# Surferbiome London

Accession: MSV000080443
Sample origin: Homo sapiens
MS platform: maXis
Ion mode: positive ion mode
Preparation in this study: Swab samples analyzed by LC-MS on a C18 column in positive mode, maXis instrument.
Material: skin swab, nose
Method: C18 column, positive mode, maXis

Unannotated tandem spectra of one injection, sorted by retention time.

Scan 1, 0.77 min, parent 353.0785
strong (>30%): 353.079
medium (5-30%): 145.012 157.001 163.077 170.867 197.101 215.974 224.967 227.086 230.130 231.127 232.119 244.842 256.123 272.161 276.874 278.846 281.241 294.196 300.836 304.877 310.378 315.851 319.852 327.898 328.157 331.229 334.300 336.803 339.239 344.886 347.186 349.170 351.124 351.157 351.213

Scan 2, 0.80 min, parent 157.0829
strong (>30%): 157.083
medium (5-30%): 83.045 88.021 91.061 95.082 96.020 97.028 97.063 111.076 114.961 115.076 117.067 122.058 125.027 128.165 128.947 136.035 139.045 139.075 141.051 141.094
weak (<5%): 82.001

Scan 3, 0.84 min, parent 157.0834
strong (>30%): 157.084
medium (5-30%): 82.064 95.082 97.028 97.063 102.094 109.101 110.090 111.082 113.059 121.100 123.079 128.064 139.040 141.089 148.824
weak (<5%): 96.048 101.020 105.033 110.932 139.078 139.117 141.051 155.109

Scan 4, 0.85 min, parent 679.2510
strong (>30%): 337.103 365.135
medium (5-30%): 338.106 366.139 367.143
weak (<5%): 127.020 149.059 152.805 163.076 164.083 167.073 171.874 241.077 243.100 261.052 263.237 291.908 292.962 305.981 313.989 331.066 333.149 337.382 339.111 339.232 340.269 343.046 344.122 364.107 365.036 366.196 376.130 409.106 445.021 455.079 469.128

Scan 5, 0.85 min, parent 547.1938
strong (>30%): 337.105
medium (5-30%): 233.078 338.108
weak (<5%): 94.050 129.992 139.045 149.059 171.098 185.091 218.911 219.164 225.012 233.730 245.075 253.258 255.122 261.100 275.048 292.081 315.145 326.158 330.881 331.058 331.109 336.247 336.670 337.197 338.167 339.105 340.346 365.143 366.184 387.103 407.058 409.065 411.219

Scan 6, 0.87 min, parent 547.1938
strong (>30%): 337.105
medium (5-30%): 233.081 338.108 339.103
weak (<5%): 105.029 139.040 149.061 169.014 189.023 205.092 207.121 212.031 220.036 233.040 234.085 234.161 251.124 259.032 273.988 283.021 305.137 308.068 311.107 320.179 335.821 336.316 339.111 339.994 340.126 340.379 345.152 347.835 365.139 413.173 418.072 529.122

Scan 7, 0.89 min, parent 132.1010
strong (>30%): 86.094 113.057 132.100
medium (5-30%): 86.072 107.023 109.037 113.963 114.093 115.072 115.997 120.022
weak (<5%): 77.915 94.890

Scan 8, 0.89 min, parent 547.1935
strong (>30%): 337.105
medium (5-30%): 233.076 338.108 339.106
weak (<5%): 111.041 138.153 150.083 160.989 163.078 164.078 177.109 179.065 182.091 227.086 229.151 231.169 234.082 235.133 249.294 255.049 279.075 287.122 298.057 335.082 336.244 337.210 339.130 343.161 347.090 349.200 355.356 404.131 414.175 462.013 503.214 507.142

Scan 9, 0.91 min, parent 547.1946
strong (>30%): 337.105
medium (5-30%): 233.077 337.170 338.107
weak (<5%): 95.088 188.073 205.087 207.196 208.095 233.034 233.107 236.018 237.124 239.060 242.998 249.122 263.092 266.998 278.192 285.037 286.725 303.078 317.082 326.039 336.189 337.685 339.107 368.070 370.098 385.060 387.166 397.089 430.132 481.061 511.039 523.171

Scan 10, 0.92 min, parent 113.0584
strong (>30%): 84.048 113.059
medium (5-30%): 85.066 94.082 95.048 97.063
weak (<5%): 92.105

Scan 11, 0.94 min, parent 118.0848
strong (>30%): 115.027 118.084
medium (5-30%): 99.042 107.043

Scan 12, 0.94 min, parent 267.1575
strong (>30%): 267.156
medium (5-30%): 112.076 123.115 129.087 132.102 143.051 149.094 151.075 161.100 167.102 167.127 168.023 169.081 173.009 177.001 181.046 183.098 188.067 188.095 191.122 195.003 197.012 197.048 198.961 209.077 214.967 220.978 230.067 231.057 233.147 240.069 248.131 249.148 249.200 251.200 262.026

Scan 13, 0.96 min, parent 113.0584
strong (>30%): 113.058
medium (5-30%): 85.063 93.065 95.043 95.062

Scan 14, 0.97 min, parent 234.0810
strong (>30%): 155.067 199.093 205.061 215.991 234.081
medium (5-30%): 90.947 97.061 97.966 100.079 101.058 107.086 110.069 123.077 135.077 138.099 160.994 165.050 169.011 176.967 179.067 181.078 181.118 183.069 197.135 199.065 200.098 201.077 210.064 212.987 215.020 216.061 217.082 217.106 217.144 221.140 232.101

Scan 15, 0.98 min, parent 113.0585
strong (>30%): 113.059
medium (5-30%): 85.064 85.113

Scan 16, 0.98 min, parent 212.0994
strong (>30%): 105.033 149.059
medium (5-30%): 125.060 133.104 147.095 150.063 151.035 153.048 155.067 167.072 183.071 195.061 195.102 195.121 196.112
weak (<5%): 93.069 97.998 99.040 103.986 106.035 106.862 133.086 148.901 152.057 153.088 165.157 167.037 167.104 174.091 177.054 185.126 193.117 193.188 197.026 203.036 212.098

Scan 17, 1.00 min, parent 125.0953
strong (>30%): 83.048 85.060 89.068 106.965 107.085 111.994 125.096
medium (5-30%): 88.930 90.018 97.063 97.099 102.963 105.937 108.043 110.069

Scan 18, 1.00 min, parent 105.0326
strong (>30%): 105.033
medium (5-30%): 95.047

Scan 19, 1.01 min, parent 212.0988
strong (>30%): 105.033 149.060
medium (5-30%): 106.037 150.062 161.044 195.121
weak (<5%): 93.067 111.903 112.089 119.050 121.102 124.062 125.058 137.094 148.080 151.039 151.110 153.056 153.098 153.125 162.007 165.053 166.132 167.032 168.010 170.059 173.075 175.073 177.049 177.136 181.033 185.154 195.069 196.126 212.100

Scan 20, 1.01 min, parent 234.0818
strong (>30%): 199.097 234.083
medium (5-30%): 97.062 105.031 118.048 123.077 123.101 128.091 129.058 137.034 161.055 163.074 165.088 167.037 171.127 178.087 180.135 181.087 181.978 189.042 200.099 201.067 201.126 203.068 205.035 207.050 215.033 215.227 217.036 217.100 218.135 218.203 219.090

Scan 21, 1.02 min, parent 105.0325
strong (>30%): 105.034
medium (5-30%): 87.043

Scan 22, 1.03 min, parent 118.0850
strong (>30%): 81.068 101.022 118.087

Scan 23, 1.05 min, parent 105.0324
strong (>30%): 105.033
medium (5-30%): 103.052

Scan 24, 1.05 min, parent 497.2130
strong (>30%): 337.105
medium (5-30%): 109.099 133.061 147.983 164.083 168.069 174.159 175.073 183.095 185.081 186.081 195.100 197.079 213.083 223.063 227.092 229.040 233.077 249.046 253.108 261.116 269.148 280.122 281.096 294.079 311.123 338.105 339.953 341.160 347.141 355.180 365.135 366.150 387.103 477.145
weak (<5%): 207.030

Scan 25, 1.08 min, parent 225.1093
strong (>30%): 109.099 123.078 143.110 151.073 161.095 163.074 170.057 200.974 206.121 209.078 217.091 225.107
medium (5-30%): 95.088 105.031 105.063 114.089 117.979 121.069 121.098 125.027 134.095 138.088 140.118 149.093 151.036 159.967 167.037 173.127 179.070 181.143 185.083 197.006 207.136 208.061 209.156 209.189

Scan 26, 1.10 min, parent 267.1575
strong (>30%): 99.042 121.096 127.078 132.103 133.103 135.126 136.056 141.087 149.130 158.054 163.153 167.103 170.039 177.094 179.003 183.104 191.108 192.063 198.018 201.115 205.118 207.139 208.101 209.075 217.068 227.026 229.007 233.159 245.060 248.125 249.037 249.065 249.166 251.093 251.210 267.158

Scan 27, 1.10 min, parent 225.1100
strong (>30%): 81.035 114.090 119.085 152.145 167.061 225.113
medium (5-30%): 89.059 99.077 101.022 101.060 105.039 105.066 121.065 127.110 136.038 152.096 155.067 159.972 159.992 164.812 179.067 182.983 184.060 185.092 189.129 190.098 191.114 193.045 197.118 206.073 206.139 207.136 209.043 209.118 209.154 217.083

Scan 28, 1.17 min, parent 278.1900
strong (>30%): 105.041 149.023 197.076 199.079 206.016 218.120 219.049 220.059 233.147 261.216 278.193
medium (5-30%): 77.085 90.970 95.978 105.066 109.060 117.067 118.085 123.077 135.077 143.111 167.066 178.995 179.080 191.056 201.070 204.097 218.088 237.149 239.121 241.108 241.148 243.165 245.119 258.252 273.034

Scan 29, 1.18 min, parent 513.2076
strong (>30%): 337.106 338.108
medium (5-30%): 149.054 150.821 170.083 181.052 183.104 184.100 186.110 196.950 215.058 223.086 225.116 229.130 233.078 241.099 257.027 261.151 267.138 283.104 299.087 299.156 316.155 326.136 337.064 337.243 339.116 344.100 378.021 385.057 391.197 397.145 399.128 399.211 450.064 474.171

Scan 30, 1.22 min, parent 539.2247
strong (>30%): 225.110 337.105 365.141
medium (5-30%): 149.057 153.056 170.052 176.071 223.077 225.149 226.104 239.093 243.109 245.010 257.046 261.058 264.089 267.118 281.101 305.168 307.140 319.191 329.007 329.162 337.153 338.102 339.103 347.038 350.114 351.052 352.917 366.140 367.137 387.134 421.146 537.093 537.144
